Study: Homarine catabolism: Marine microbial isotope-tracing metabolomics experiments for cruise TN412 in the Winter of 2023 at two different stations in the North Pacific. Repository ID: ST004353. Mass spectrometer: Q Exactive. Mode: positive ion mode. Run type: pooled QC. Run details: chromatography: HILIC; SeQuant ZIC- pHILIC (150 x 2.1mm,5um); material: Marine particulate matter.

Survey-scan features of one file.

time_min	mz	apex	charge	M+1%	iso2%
0.04	91.055	2.8e6	-	-	-
0.06	158.027	9.4e6	1	6	4
0.06	141.001	2.9e6	-	-	-
0.06	95.050	1.5e6	-	-	-
0.06	77.039	1.1e6	-	-	-
0.06	139.112	6.0e5	-	-	-
0.06	109.102	3.0e5	-	-	-
0.07	105.045	3.4e5	-	-	-
0.09	231.116	4.6e6	1	11	-
0.09	84.056	2.2e6	-	-	-
0.09	60.045	1.6e6	-	-	-
0.09	212.074	1.1e6	-	-	-
0.09	84.045	4.5e5	-	-	-
0.09	210.058	3.3e5	-	-	-
0.10	61.040	3.6e5	-	-	-
0.12	88.076	2.3e6	-	-	-
0.12	236.072	1.0e6	-	-	-
0.12	259.148	8.4e5	-	-	-
0.12	112.076	4.3e5	-	-	-
0.12	100.051	3.1e5	-	-	-
0.12	97.077	3.0e5	-	-	-
0.14	74.097	1.4e7	-	-	-
0.14	72.081	5.6e6	-	-	-
0.14	424.864	2.7e6	-	-	-
0.14	570.848	1.7e6	1	9	-
0.14	552.811	1.4e6	-	-	-
0.14	654.830	1.4e6	-	-	-
0.14	800.813	1.3e6	-	-	-
0.14	99.092	1.1e6	-	-	-
0.14	738.813	9.3e5	1	18	-
0.14	676.812	8.1e5	-	-	-
0.14	590.857	7.8e5	-	-	-
0.14	614.811	7.8e5	-	-	-
0.14	70.066	7.6e5	-	-	-
0.14	601.848	7.1e5	-	-	-
0.14	685.830	7.0e5	-	-	-
0.14	87.092	6.5e5	-	-	-
0.14	758.822	5.5e5	2	51	-
0.14	727.821	5.4e5	-	-	-
0.14	621.856	5.4e5	-	-	-
0.14	100.113	5.1e5	-	-	-
0.14	114.111	5.0e5	-	-	-
0.14	592.803	4.8e5	-	-	-
0.14	116.127	4.4e5	-	-	-
0.14	811.804	4.3e5	-	-	-
0.14	780.802	3.8e5	-	-	-
0.14	236.922	3.8e5	-	-	-
0.14	341.886	3.8e5	-	-	-
0.14	853.794	3.7e5	-	-	-
0.14	696.821	3.6e5	-	-	-
0.14	842.804	3.6e5	-	-	-
0.14	365.104	3.4e5	-	-	-
0.14	442.901	3.4e5	-	-	-
0.14	539.847	3.3e5	-	-	-
0.15	716.830	1.7e6	-	-	-
0.15	118.065	1.3e6	-	-	-
0.15	610.866	9.3e5	-	-	-
0.15	324.077	9.3e5	-	-	-
0.15	822.794	5.4e5	-	-	-
0.15	698.795	4.8e5	-	-	-
0.17	486.839	1.5e6	1	7	-
0.17	778.831	6.1e5	-	-	-
0.17	658.776	4.5e5	-	-	-
0.18	96.081	1.8e6	1	10	-
0.18	358.893	6.5e5	-	-	-
0.18	884.795	6.4e5	-	-	-
0.18	636.794	5.6e5	-	-	-
0.18	314.903	5.2e5	-	-	-
0.18	73.085	3.1e5	-	-	-
0.20	592.829	8.8e5	-	-	-
0.20	276.915	2.9e5	-	-	-
0.29	339.264	3.2e5	-	-	-
0.34	96.081	1.4e6	-	-	-
0.39	118.065	1.0e6	-	-	-
0.42	64.017	1.2e6	-	-	-
0.45	367.094	4.5e5	-	-	-
0.48	92.037	9.4e5	-	-	-
0.49	309.041	6.0e5	-	-	-
0.84	83.061	9.3e5	1	6	-
0.85	96.089	3.2e5	-	-	-
0.93	296.046	9.2e6	1	4	-
0.93	341.104	1.2e6	1	6	-
0.93	269.035	1.1e6	-	-	-
0.95	64.017	4.4e5	-	-	-
1.10	88.076	3.6e5	-	-	-
1.12	96.081	3.5e5	-	-	-
1.26	568.297	6.3e5	1	27	8
1.34	243.183	1.3e6	2	29	-
1.38	387.180	4.1e5	-	-	-
1.38	88.076	3.2e5	-	-	-
1.40	432.239	1.0e6	1	28	7
1.40	404.207	3.4e5	1	26	19
1.40	514.286	3.0e5	1	20	-
1.41	314.269	4.1e5	1	24	-
1.45	320.171	8.1e5	1	17	-
1.46	380.280	3.8e5	1	28	-
1.46	378.264	3.2e5	1	24	-
1.46	315.196	3.1e5	1	23	-
1.48	316.212	3.7e5	-	-	-
1.48	263.164	3.2e5	-	-	-
